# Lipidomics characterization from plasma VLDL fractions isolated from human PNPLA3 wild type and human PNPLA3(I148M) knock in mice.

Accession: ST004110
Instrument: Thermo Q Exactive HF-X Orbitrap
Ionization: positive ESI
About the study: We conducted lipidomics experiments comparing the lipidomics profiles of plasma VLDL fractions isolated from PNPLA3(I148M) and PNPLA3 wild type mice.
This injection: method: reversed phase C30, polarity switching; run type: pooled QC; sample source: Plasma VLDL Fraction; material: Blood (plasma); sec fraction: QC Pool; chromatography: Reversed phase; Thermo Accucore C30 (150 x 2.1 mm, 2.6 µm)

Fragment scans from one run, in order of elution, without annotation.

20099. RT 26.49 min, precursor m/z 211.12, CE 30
Strong (33-100%):
63.42	81.71	106.79	68.74	54.60	127.63	85.23	66.08	51.83	98.57

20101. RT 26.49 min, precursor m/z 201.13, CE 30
Strong (33-100%):
148.44	74.72	66.00	58.83	67.46	59.84	66.09	63.44	68.84	73.81

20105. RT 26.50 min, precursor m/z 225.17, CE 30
Strong (33-100%):
214.04	65.47	71.09	180.80	71.08	74.81	74.06	71.05	151.58	77.43

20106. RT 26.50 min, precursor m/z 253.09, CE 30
Strong (33-100%):
68.80	225.09	224.20	63.46	93.63	64.31	84.48	56.64	50.00	109.69

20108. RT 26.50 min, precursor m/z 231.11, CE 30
Strong (33-100%):
224.98	137.48	63.60	105.87	63.17	87.00	69.10	128.87	51.81	146.08

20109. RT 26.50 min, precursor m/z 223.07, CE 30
Strong (33-100%):
119.93	65.88	84.98	68.78	127.07	58.02	59.76	88.64	91.98	85.21

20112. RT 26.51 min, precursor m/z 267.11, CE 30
Strong (33-100%):
225.55	60.01	65.00	92.93	104.25	143.96	54.11	71.80	112.21	101.54

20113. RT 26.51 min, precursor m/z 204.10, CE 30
Strong (33-100%):
146.76	60.20	55.72	59.78	67.20	57.03	52.56	108.78	53.33	108.83

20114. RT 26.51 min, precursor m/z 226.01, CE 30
Strong (33-100%):
76.37	77.65	81.74	113.98	131.23	56.17	126.88	148.45	77.58	121.12

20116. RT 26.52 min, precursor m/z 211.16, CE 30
Strong (33-100%):
84.31	68.73	65.35	68.00	80.58	78.97	120.08	87.89	112.16	55.88

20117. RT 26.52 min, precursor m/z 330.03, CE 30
Strong (33-100%):
222.83	222.85	195.91	301.48	68.67	68.62	289.72	69.92	81.22	85.70

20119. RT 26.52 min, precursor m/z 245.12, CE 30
Strong (33-100%):
222.46	65.52
Medium (8-33%):
102.27	183.95	96.34	225.75	68.19	107.21	68.20	71.08

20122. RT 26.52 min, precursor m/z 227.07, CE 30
Strong (33-100%):
58.80	216.34	225.10	206.75	175.74	68.60	81.73	58.80	187.94	127.14

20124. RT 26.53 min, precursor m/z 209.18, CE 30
Strong (33-100%):
81.73	161.12	68.70	52.12	83.48	71.41	67.40	66.54	63.42	110.74

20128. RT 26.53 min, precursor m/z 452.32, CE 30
Strong (33-100%):
221.55	225.10	221.57	221.54	86.06
Medium (8-33%):
301.50	301.48	81.86	412.30	66.21

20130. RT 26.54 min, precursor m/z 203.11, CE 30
Strong (33-100%):
92.43	77.29	108.43	68.24	142.28	53.39	129.65	65.63	60.49	167.48

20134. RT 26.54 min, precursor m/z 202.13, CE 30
Strong (33-100%):
109.65	185.72	87.33	132.06	92.76	98.49	112.28	68.58	55.51

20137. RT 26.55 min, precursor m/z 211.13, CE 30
Strong (33-100%):
62.83	70.93	176.31	167.43	68.06	114.78	72.54	163.96	119.33	62.79

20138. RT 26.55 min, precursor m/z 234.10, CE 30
Strong (33-100%):
224.67	68.63	63.43	68.65	180.82	183.03	225.10	96.07	65.91	210.74

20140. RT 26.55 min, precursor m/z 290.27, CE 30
Strong (33-100%):
223.83	223.84	176.44	181.24	120.64	63.31	90.80	220.62	121.24	62.39

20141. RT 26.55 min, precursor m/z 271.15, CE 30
Strong (33-100%):
223.83	225.10	62.27	73.13	53.17	170.71	159.35	55.77	93.50	97.03

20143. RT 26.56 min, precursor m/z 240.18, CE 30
Strong (33-100%):
225.09	224.52	66.07	218.87	138.14	225.10	72.42	68.78	97.97	123.64

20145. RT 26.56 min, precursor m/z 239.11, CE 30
Strong (33-100%):
225.09	90.44	68.80	106.32	79.72	155.58	67.88	64.84	111.31

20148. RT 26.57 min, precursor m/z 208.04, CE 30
Strong (33-100%):
71.12	164.70	91.06	91.10	143.29	169.21	69.73	137.10	176.23	63.29

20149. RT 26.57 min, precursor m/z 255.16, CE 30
Strong (33-100%):
224.21	238.50
Medium (8-33%):
63.00	65.57	80.79	65.34	62.88	63.00	100.91	74.04

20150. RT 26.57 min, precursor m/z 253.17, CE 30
Strong (33-100%):
224.20	252.98	225.08	58.74	68.77	130.83	65.94	208.30	57.81	83.04

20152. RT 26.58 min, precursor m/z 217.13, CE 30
Strong (33-100%):
80.72	53.45	51.76	74.00	74.00	122.45	83.76	84.50	54.26	64.34

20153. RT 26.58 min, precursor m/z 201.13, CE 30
Strong (33-100%):
78.03	59.38	68.86	85.09	63.38	71.68	122.80	114.87	152.64

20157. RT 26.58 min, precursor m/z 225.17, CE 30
Strong (33-100%):
224.91	68.74	122.39	68.83	50.02	114.32	68.62	103.88	96.34	107.18

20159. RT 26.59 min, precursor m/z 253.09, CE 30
Strong (33-100%):
224.75	224.76	68.20	65.50	66.03	68.21	65.44	68.20	81.02	129.47

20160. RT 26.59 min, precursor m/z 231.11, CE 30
Strong (33-100%):
225.10	224.75	222.77	78.02	66.04	52.61	63.83	118.94	61.35	98.16

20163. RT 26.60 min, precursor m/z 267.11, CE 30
Strong (33-100%):
223.90	223.92	225.09	68.34	65.67	59.25	71.38	174.59	203.17	65.43

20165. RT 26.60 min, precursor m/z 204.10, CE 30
Strong (33-100%):
70.84	67.98	65.29	84.30	77.18	174.13	65.24	57.05	148.61	73.09

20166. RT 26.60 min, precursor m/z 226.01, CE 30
Strong (33-100%):
63.40	85.07	71.49	68.60	154.06	100.98	201.88	151.08	71.33	77.84

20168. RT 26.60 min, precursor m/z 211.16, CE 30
Strong (33-100%):
68.16	71.03	65.46	77.34	68.21	171.40	154.38	181.34	68.16	62.79

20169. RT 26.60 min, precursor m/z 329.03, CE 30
Strong (33-100%):
222.86	315.89	225.10	222.84	225.09	217.97	159.57	152.50	150.91	75.97

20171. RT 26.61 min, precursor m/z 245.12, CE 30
Strong (33-100%):
222.46	65.59	61.79
Medium (8-33%):
68.14	208.24	154.62	62.98	165.62	86.01	109.66

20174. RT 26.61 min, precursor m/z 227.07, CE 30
Strong (33-100%):
225.39	68.17	145.55	159.98	86.23	113.38	68.12	104.32	189.04	65.41

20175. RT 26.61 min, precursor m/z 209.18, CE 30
Strong (33-100%):
63.32	72.34	157.81	52.88	115.26	160.95	63.45	65.95	78.10	115.71

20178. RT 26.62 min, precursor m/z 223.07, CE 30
Strong (33-100%):
115.25	71.42	91.57	68.70	89.18	111.48	92.41	108.34	134.88	88.77

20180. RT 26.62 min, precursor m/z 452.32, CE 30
Strong (33-100%):
221.55
Medium (8-33%):
268.57	189.11	67.76	176.25	68.27	301.49	60.95	231.54	265.48

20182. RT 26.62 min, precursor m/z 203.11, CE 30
Strong (33-100%):
62.90	173.01	84.49	200.13	153.63	115.25	193.42	98.84	134.95	61.31

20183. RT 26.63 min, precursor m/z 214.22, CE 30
Strong (33-100%):
111.45	81.24	74.72	68.70	108.80	133.85	64.12	66.07	214.42	78.14

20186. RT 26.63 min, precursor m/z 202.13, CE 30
Strong (33-100%):
68.80	120.85	81.54	66.04	95.42	68.88	115.03	68.78	85.28	63.49

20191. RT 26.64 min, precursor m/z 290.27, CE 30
Strong (33-100%):
224.83	224.84	65.52	127.35	132.06	83.76	77.07	92.84	63.62	161.71

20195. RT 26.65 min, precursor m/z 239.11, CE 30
Strong (33-100%):
224.54	225.09	204.90	144.83	98.73	66.00	68.79	102.10	150.41	59.40

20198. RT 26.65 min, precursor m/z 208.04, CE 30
Strong (33-100%):
103.87	58.77	63.83	68.79	68.83	88.39	63.47	61.03	103.11	109.39

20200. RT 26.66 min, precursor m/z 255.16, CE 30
Strong (33-100%):
224.16	225.10	63.45	149.71	76.56	55.77	51.21	204.52	141.40	59.91

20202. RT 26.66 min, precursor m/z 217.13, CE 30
Strong (33-100%):
63.46	161.52	89.33	63.58	71.69	61.09	129.94	68.80	81.73	77.47

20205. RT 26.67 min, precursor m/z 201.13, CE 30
Strong (33-100%):
74.62	157.32	87.98	101.37	78.21	59.96	119.06	163.93

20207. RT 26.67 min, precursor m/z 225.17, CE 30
Strong (33-100%):
224.90	73.76	66.08	88.82	72.12	66.06	141.93	71.59	58.73	77.95

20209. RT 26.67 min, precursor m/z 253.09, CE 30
Strong (33-100%):
223.83	223.84	215.46	166.64	200.19	74.09	95.46	105.69	160.23	63.96

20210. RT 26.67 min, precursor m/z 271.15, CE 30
Strong (33-100%):
223.83	225.09	85.08	56.97	89.37	56.30	153.44	50.52	50.28	56.84

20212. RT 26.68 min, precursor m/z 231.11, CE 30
Strong (33-100%):
224.53	224.52	115.26	166.58	211.73	52.47	120.41	65.42	62.96	65.43

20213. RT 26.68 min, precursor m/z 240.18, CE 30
Strong (33-100%):
225.10	224.51	182.27	102.72	98.81	225.09	188.25	159.79	113.66	64.57

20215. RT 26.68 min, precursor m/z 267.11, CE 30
Strong (33-100%):
224.68	132.02	65.38	143.30	149.28	224.67	135.57	65.47	140.06	111.99

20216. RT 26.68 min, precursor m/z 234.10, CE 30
Strong (33-100%):
225.10	224.66	63.91	190.93	224.68	124.48	142.27	92.26	68.34	99.08

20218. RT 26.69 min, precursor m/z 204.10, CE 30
Strong (33-100%):
77.48	102.10	96.90	190.37	56.75	85.43	54.76	88.68	68.25	57.89

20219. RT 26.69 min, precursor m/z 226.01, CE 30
Strong (33-100%):
99.57	63.46	74.38	124.55	82.67	102.30	89.01	144.36	63.48	68.69

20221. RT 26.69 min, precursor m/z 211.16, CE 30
Strong (33-100%):
197.44	140.60	119.27	101.68	65.47	75.83	107.59	60.48	57.36	55.64
